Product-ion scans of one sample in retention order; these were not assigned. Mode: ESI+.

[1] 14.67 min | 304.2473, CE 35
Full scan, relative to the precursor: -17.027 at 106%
176.053:4  214.803:4  240.932:9  242.003:8  262.881:24  263.857:5  271.937:5  273.892:4  282.088:8  286.844:100

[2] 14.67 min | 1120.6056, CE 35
666.064:45  778.087:10  878.241:48  890.300:4  990.359:100

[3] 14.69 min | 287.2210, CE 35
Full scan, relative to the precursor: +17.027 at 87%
109.094:3  119.107:3  129.103:4  135.062:3  144.843:3  174.962:40  187.019:4  191.030:10  199.152:6  205.142:4  222.982:8  225.041:8  226.986:8  242.196:3  244.243:3  245.222:2  245.959:28  247.040:6  255.060:4  256.828:4  259.212:13  269.222:100  270.306:5  271.129:6  277.957:8

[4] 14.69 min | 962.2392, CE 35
474.864:100  669.373:47  887.365:57

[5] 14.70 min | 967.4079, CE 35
887.744:100  921.215:79

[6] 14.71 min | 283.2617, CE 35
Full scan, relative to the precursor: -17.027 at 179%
98.926:3  121.133:3  136.979:5  149.189:13  156.990:4  165.063:2  169.176:6  173.222:6  186.891:6  199.241:3  209.256:3  213.251:6  238.999:3  241.179:40  241.861:12  247.279:42  251.076:3  255.202:5  265.230:100

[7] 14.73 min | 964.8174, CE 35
624.744:5  746.037:47  882.668:55  928.265:100  945.821:28  946.796:15  951.737:24

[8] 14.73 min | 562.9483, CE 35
417.976:54  473.020:69  479.074:42  517.342:68  521.558:46  532.788:43  542.982:39  544.762:100  549.309:90  553.943:99

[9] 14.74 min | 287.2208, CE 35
110.877:6  132.933:5  134.901:13  163.004:28  173.122:37  173.786:9  175.064:64  177.143:11  182.777:36  184.916:38  189.221:37  190.955:12  197.046:13  199.046:92  211.051:7  222.932:29  224.842:28  227.105:79  228.075:6  231.257:36  251.021:69  259.313:28  269.256:100

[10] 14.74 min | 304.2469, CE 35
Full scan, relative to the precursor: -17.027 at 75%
94.961:6  198.969:12  226.901:7  258.024:14  262.720:24  263.858:11  271.856:3  277.323:20  281.738:7  286.352:100  287.122:75  290.139:5

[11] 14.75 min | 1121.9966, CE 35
443.182:4  646.051:4  653.819:3  666.103:8  746.472:2  758.204:2  778.058:13  779.194:8  789.949:16  870.150:4  877.990:31  879.070:5  890.096:34  891.320:10  970.527:10  990.076:100  991.056:3  1106.762:11

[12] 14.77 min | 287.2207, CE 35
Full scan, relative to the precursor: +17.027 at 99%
76.062:26  121.047:40  141.137:33  161.018:25  174.957:12  183.137:47  187.020:8  198.998:100  203.132:17  223.142:96  225.186:88  244.956:28  246.243:74  266.977:46  269.164:83

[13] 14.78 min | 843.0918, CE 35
426.788:46  665.214:16  729.922:16  798.433:25  824.771:100

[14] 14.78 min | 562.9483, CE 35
430.687:39  509.849:13  521.629:24  542.734:7  544.445:34  545.193:55  545.818:20  549.326:100

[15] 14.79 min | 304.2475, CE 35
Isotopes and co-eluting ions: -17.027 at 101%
137.902:12  183.115:11  218.180:4  233.989:5  241.108:2  257.875:7  263.067:30  263.827:5  272.997:2  287.016:100

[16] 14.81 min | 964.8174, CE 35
368.053:24  488.368:42  919.955:88  951.602:100  963.253:12

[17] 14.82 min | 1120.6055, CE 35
358.514:46  819.913:100

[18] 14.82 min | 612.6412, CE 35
357.991:16  551.343:100  566.127:60  569.818:28  575.206:92

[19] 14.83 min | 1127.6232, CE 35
323.039:15  377.384:100  561.721:11  889.933:7  1081.435:15

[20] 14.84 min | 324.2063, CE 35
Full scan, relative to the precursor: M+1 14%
268.151:100

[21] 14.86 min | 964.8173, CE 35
881.774:62  885.786:100  920.543:31

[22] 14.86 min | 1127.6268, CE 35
965.048:100

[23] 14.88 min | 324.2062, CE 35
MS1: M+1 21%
212.161:3  268.241:100

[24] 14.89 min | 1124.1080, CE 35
850.465:29  890.118:9  992.236:100  1091.294:75

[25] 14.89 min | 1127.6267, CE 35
689.607:100  1016.354:59  1042.284:70  1073.068:37  1122.188:64

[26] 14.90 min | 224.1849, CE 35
178.147:5  182.905:100  202.798:5  206.974:59  208.155:9  215.262:7

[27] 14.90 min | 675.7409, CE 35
506.103:52  638.077:100  639.704:96  643.468:59

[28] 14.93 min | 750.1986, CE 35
458.039:18  695.720:61  698.797:100

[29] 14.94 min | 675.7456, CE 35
584.173:36  615.822:100  630.001:39  639.590:30  669.018:11

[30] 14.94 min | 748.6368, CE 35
216.142:31  695.781:36  699.930:100  702.839:7  731.263:13

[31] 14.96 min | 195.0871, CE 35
109.965:4  133.003:4  137.927:100  139.117:3  151.012:8  153.891:7  162.914:6  167.125:7  177.133:15

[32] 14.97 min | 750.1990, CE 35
680.866:10  721.622:79  731.957:100  732.847:71  740.529:47

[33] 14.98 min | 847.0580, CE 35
280.863:26  355.052:17  515.755:48  756.869:100

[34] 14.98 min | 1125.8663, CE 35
463.198:30  880.287:9  1090.888:100

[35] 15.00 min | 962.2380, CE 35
579.112:100  592.081:60  857.133:35  869.564:50

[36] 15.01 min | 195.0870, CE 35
88.963:3  102.112:6  106.874:2  137.942:100  163.116:5  176.910:10  178.075:3

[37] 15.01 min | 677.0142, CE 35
322.137:100  400.617:78  605.234:59

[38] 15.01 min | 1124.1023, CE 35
350.266:16  878.912:94  891.162:100  893.249:64  992.043:30  1103.882:21

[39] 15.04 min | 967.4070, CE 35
532.130:30  841.346:17  930.739:14  948.919:100  953.528:55

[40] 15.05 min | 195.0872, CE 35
109.996:5  133.079:8  137.942:100  151.006:6  153.983:10  163.011:4  167.180:2  177.076:18  195.090:3

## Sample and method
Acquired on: LTQ-FT (Thermo Fisher Scientific)
Sample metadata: blank or medium control
Dataset: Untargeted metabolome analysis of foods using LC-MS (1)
